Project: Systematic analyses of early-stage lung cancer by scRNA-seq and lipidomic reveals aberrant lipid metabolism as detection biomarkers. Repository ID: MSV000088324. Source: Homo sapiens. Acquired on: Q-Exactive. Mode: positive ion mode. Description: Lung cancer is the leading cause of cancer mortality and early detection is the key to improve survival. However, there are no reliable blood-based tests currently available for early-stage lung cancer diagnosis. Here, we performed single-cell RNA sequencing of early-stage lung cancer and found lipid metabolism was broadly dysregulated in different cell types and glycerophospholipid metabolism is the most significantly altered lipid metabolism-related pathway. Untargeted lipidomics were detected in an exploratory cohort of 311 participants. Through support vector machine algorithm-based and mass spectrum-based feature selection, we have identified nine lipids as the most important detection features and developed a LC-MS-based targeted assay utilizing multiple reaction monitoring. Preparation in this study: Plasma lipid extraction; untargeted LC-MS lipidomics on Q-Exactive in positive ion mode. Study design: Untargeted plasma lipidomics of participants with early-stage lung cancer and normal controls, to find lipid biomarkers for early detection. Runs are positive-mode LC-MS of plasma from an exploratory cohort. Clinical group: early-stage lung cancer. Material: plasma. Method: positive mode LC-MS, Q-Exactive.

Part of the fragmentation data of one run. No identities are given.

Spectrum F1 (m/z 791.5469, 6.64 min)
56.9656 3% | 86.0972 5% | 184.0738 27% | 323.2257 26% | 341.2371 100% | 342.2398 10% | 359.2475 31% | 360.2490 4% | 397.2631 7% | 415.2738 12%
433.2388 10% | 663.5238 5% | 681.5358 7% | 755.5745 11% | 756.5672 4% | 791.5507 3%

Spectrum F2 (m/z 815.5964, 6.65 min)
86.0972 8% | 149.0122 3% | 184.0737 10% | 190.9457 4% | 323.2261 21% | 341.2371 100% | 342.2401 12% | 359.2475 32% | 360.2509 3% | 397.2639 5%
415.2738 6% | 457.2846 52% | 458.2868 8% | 631.4918 7% | 632.4960 8% | 755.5693 3%

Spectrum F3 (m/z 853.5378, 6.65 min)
86.0970 6% | 91.9289 5% | 131.0021 8% | 149.0123 16% | 184.0739 20% | 228.9689 28% | 246.9798 32% | 323.2277 8% | 341.2369 39% | 359.2466 16%
477.2212 5% | 495.2322 100% | 496.2372 15% | 853.5350 7%

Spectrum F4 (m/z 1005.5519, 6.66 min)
86.0973 8% | 184.0739 24% | 259.1693 4% | 527.2633 3% | 706.3699 5% | 969.5719 100% | 970.5731 46%

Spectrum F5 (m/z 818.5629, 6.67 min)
91.9309 12% | 149.0127 6% | 184.0744 9% | 192.9429 5% | 193.9976 5% | 194.9415 5% | 323.2256 21% | 324.2304 5% | 341.2371 100% | 342.2418 16%
359.2478 34% | 360.2508 7% | 397.2636 6% | 460.2593 63% | 461.2611 10%

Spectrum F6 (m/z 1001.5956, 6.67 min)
86.0973 9% | 91.9327 5% | 125.0001 4% | 184.0739 28% | 188.0832 4% | 203.1071 22% | 204.1105 4% | 259.1697 100% | 260.1734 18% | 643.2935 84%
644.2979 19%

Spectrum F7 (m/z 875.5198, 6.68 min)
60.9180 5% | 86.0968 25% | 91.9301 39% | 110.0881 5% | 125.0003 5% | 176.9139 6% | 184.0738 100% | 259.1703 10% | 391.2039 6% | 517.2137 82%
518.2178 23% | 535.2297 6% | 585.0936 6% | 740.4435 6% | 858.8345 6%

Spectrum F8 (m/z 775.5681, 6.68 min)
86.0973 6% | 91.9315 7% | 104.1078 3% | 133.0354 13% | 151.0009 32% | 169.0119 24% | 172.9454 4% | 184.0739 30% | 343.2695 6% | 351.1233 4%
361.2809 54% | 362.2817 5% | 399.2974 100% | 400.2999 26% | 417.3073 5% | 568.4236 7% | 568.9297 4% | 665.5569 27% | 666.5630 6% | 673.6129 5%
688.5529 7% | 739.6022 11%

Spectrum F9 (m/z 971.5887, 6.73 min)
86.0973 24% | 125.0002 10% | 184.0740 100% | 185.0768 4% | 219.1749 11% | 301.1785 5% | 369.2036 6% | 859.4536 4% | 896.5051 5% | 897.5135 29%
898.5176 11% | 915.5127 4% | 938.5914 9% | 939.5827 4% | 971.5860 44%

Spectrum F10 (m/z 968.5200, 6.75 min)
86.0972 26% | 91.9325 4% | 125.0003 14% | 184.0739 100% | 185.0780 6% | 219.1021 3% | 259.1695 14% | 260.1728 5% | 932.5322 4% | 968.5231 11%

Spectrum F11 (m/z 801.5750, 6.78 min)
91.9313 5% | 184.0739 9% | 323.2261 27% | 341.2371 100% | 342.2399 12% | 359.2481 33% | 397.2627 10% | 415.2716 9% | 443.2687 43% | 444.2709 7%
755.5698 5%

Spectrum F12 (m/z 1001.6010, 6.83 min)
184.0738 12% | 643.2938 100% | 644.2973 20%
